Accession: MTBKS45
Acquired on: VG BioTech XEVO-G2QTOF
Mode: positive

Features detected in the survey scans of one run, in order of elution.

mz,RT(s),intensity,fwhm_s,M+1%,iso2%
284.928,43,6.7e2,2,-,-
129.980,43,6.5e2,4,-,-
718.772,43,6.0e2,3,-,-
688.820,43,5.7e2,3,-,-
574.822,43,5.4e2,1,-,-
576.840,43,5.1e2,1,-,-
242.001,43,5.0e2,3,-,-
147.052,43,3.7e2,1,-,-
596.812,43,3.7e2,1,-,-
117.998,43,3.3e2,3,-,-
230.889,44,6.6e2,1,-,-
330.934,44,6.3e2,2,-,-
115.990,44,6.3e2,2,-,-
672.837,44,5.3e2,2,43,-
415.889,44,4.7e2,1,-,-
171.994,44,4.6e2,3,-,-
581.329,44,3.6e2,1,-,-
202.935,44,8.1e2,3,-,-
61.005,44,7.2e2,1,-,-
430.862,44,7.0e2,3,-,-
445.878,44,6.1e2,2,-,-
653.792,44,3.9e2,0,-,-
401.905,44,3.5e2,2,-,-
446.871,44,6.2e2,1,-,-
576.833,44,5.6e2,1,-,-
575.838,44,5.3e2,1,-,-
68.983,44,5.3e2,2,-,-
134.001,44,5.2e2,1,-,-
82.016,44,4.7e2,2,-,-
201.939,44,4.4e2,2,-,-
186.925,44,4.0e2,2,-,-
88.991,44,3.9e2,2,-,-
656.861,44,3.6e2,2,-,-
557.875,44,6.6e2,1,-,-
671.843,44,5.1e2,1,-,-
703.791,44,4.9e2,2,-,-
332.894,44,4.2e2,2,-,-
429.901,44,4.1e2,2,-,-
523.838,44,3.3e2,3,-,-
94.046,44,5.7e2,1,-,-
87.995,44,3.8e2,3,-,-
145.019,44,3.7e2,1,-,-
687.820,44,6.8e2,3,-,-
478.830,44,4.5e2,3,-,-
540.884,44,4.2e2,2,-,-
348.872,44,4.2e2,1,-,-
466.844,44,3.8e2,1,-,-
445.822,44,3.8e2,2,-,-
244.949,44,3.5e2,2,-,-
544.847,44,6.2e2,1,-,-
134.997,44,5.1e2,1,-,-
559.859,44,4.8e2,3,-,-
219.901,44,3.9e2,3,-,-
432.858,44,3.6e2,2,-,-
382.928,45,5.0e2,2,-,-
416.882,45,8.1e2,2,-,-
670.840,45,7.6e2,2,-,-
429.848,45,7.0e2,2,-,-
218.985,45,6.6e2,3,-,-
475.838,45,6.0e2,2,-,-
142.099,45,3.7e2,2,-,-
653.796,45,3.6e2,0,-,-
70.014,45,7.5e2,1,-,-
415.880,45,7.1e2,1,-,-
399.906,45,6.2e2,1,-,-
116.987,45,5.9e2,2,-,-
413.869,45,4.9e2,2,-,-
82.538,45,4.8e2,3,-,-
226.989,45,4.5e2,1,-,-
73.533,45,4.3e2,3,-,-
113.011,45,3.4e2,3,-,-
446.882,45,4.4e2,1,-,-
540.885,45,3.8e2,1,-,-
645.819,45,3.4e2,1,-,-
590.817,45,5.6e2,1,-,-
129.041,45,3.7e2,4,-,-
300.902,45,4.5e2,1,-,-
560.845,45,4.4e2,0,-,-
158.960,45,3.5e2,3,-,-
346.880,45,3.6e2,1,-,-
61.010,46,6.4e2,1,-,-
313.928,46,5.4e2,1,-,-
158.963,46,4.5e2,1,-,-
218.915,46,7.0e2,1,-,-
398.913,46,4.3e2,1,-,-
313.919,46,3.5e2,1,-,-
426.906,46,4.1e2,1,-,-
147.113,46,6.6e2,1,-,-
147.115,46,5.3e2,1,-,-
452.826,46,4.5e2,1,-,-
366.865,47,8.0e2,1,-,-
466.803,47,7.3e2,1,-,-
436.950,47,3.5e2,1,-,-
252.884,47,6.9e2,1,-,-
382.844,47,5.5e2,1,-,-
552.771,47,3.9e2,1,-,-
572.755,47,7.5e2,1,-,-
656.718,47,5.6e2,1,-,-
340.841,47,3.6e2,2,-,-
588.730,47,6.1e2,1,-,-
422.804,47,4.1e2,2,-,-
506.765,47,6.6e2,2,-,-
740.679,47,4.0e2,1,-,-
102.056,47,5.8e2,1,-,-
506.772,47,5.7e2,1,-,-
543.734,47,4.7e2,0,-,-
756.656,47,4.2e2,2,-,-
880.588,48,3.7e2,1,-,-
223.025,48,8.0e2,2,-,-
462.770,48,6.4e2,2,-,-
528.759,48,6.1e2,1,-,-
404.831,48,5.1e2,1,-,-
233.986,48,4.1e2,1,-,-
210.883,48,4.6e2,1,-,-
399.910,48,4.5e2,2,-,-
794.615,48,7.7e2,1,-,-
796.618,48,5.2e2,2,-,-
694.684,48,4.8e2,2,-,-
390.947,48,4.0e2,1,-,-
444.798,48,7.5e2,1,-,-
628.694,48,7.4e2,1,-,-
672.684,48,5.7e2,1,-,-
164.075,48,5.6e2,2,-,-
880.571,48,4.8e2,1,-,-
778.640,48,4.1e2,2,-,-
862.598,48,5.4e2,1,-,-
543.741,48,4.1e2,1,-,-
864.603,48,3.7e2,2,-,-
276.873,48,6.1e2,2,-,-
878.573,48,5.9e2,1,-,-
610.719,48,5.2e2,2,-,-
964.534,48,4.2e2,2,-,-
962.536,48,4.2e2,2,-,-
1046.500,48,3.5e2,1,-,-
712.653,48,5.9e2,2,-,-
510.785,49,3.9e2,1,-,-
1048.493,49,3.3e2,1,-,-
213.074,49,4.6e2,2,-,-
510.776,49,3.5e2,1,-,-
546.723,49,7.7e2,2,-,-
253.029,49,4.1e2,1,-,-
213.072,49,4.6e2,1,-,-
672.695,49,4.5e2,3,-,-
204.869,49,4.3e2,1,-,-
188.176,49,3.7e2,1,-,-
334.993,49,4.3e2,1,-,-
321.870,49,5.0e2,2,-,-
418.954,49,3.8e2,1,-,-
164.073,49,3.8e2,1,-,-
445.908,49,3.4e2,1,-,-
376.810,49,3.3e2,1,-,-
571.762,49,4.8e2,1,-,-
420.809,49,5.2e2,0,-,-
223.027,49,3.8e2,1,-,-
487.798,49,3.7e2,1,-,-
573.760,49,3.6e2,1,-,-
349.894,49,5.5e2,1,-,-
233.990,49,5.4e2,1,-,-
153.950,49,4.6e2,1,-,-
571.750,50,3.9e2,1,-,-
158.094,50,4.2e2,1,-,-
110.072,50,6.4e2,3,-,-
303.901,50,4.4e2,0,-,-
159.993,50,5.0e2,1,-,-
348.899,50,3.6e2,1,-,-
133.059,50,3.4e2,1,-,-
342.106,50,5.1e2,1,-,-
128.020,50,4.2e2,2,-,-
125.987,50,6.4e2,3,-,-
207.206,51,3.7e2,2,-,-
190.002,51,3.4e2,1,-,-
106.051,51,4.4e2,2,-,-
286.141,51,4.7e2,1,-,-
351.069,51,4.4e2,1,-,-
210.971,51,5.5e2,1,-,-
158.961,51,4.2e2,3,-,-
130.526,51,6.0e2,1,-,-
143.051,51,3.5e2,2,-,-
291.976,51,7.8e2,2,-,-
203.053,51,7.6e2,1,-,-
116.036,51,4.3e2,1,-,-
192.057,51,5.0e2,1,37,-
134.046,52,4.6e2,1,-,-
109.030,52,4.0e2,2,-,-
373.025,52,3.7e2,0,-,-
185.033,52,3.6e2,2,-,-
222.986,52,6.4e2,1,-,-
279.990,52,4.8e2,2,-,-
230.575,52,4.2e2,1,-,-
453.087,52,5.3e2,1,-,-
261.930,52,5.2e2,1,-,-
198.055,52,4.5e2,1,-,-
342.063,52,5.9e2,1,-,-
87.045,52,4.2e2,1,-,-
223.973,52,3.8e2,1,-,-
554.168,52,5.2e2,1,-,-
208.062,52,5.1e2,1,-,-
304.149,52,5.0e2,1,-,-
443.105,52,3.6e2,1,-,-
555.158,53,3.6e2,1,-,-
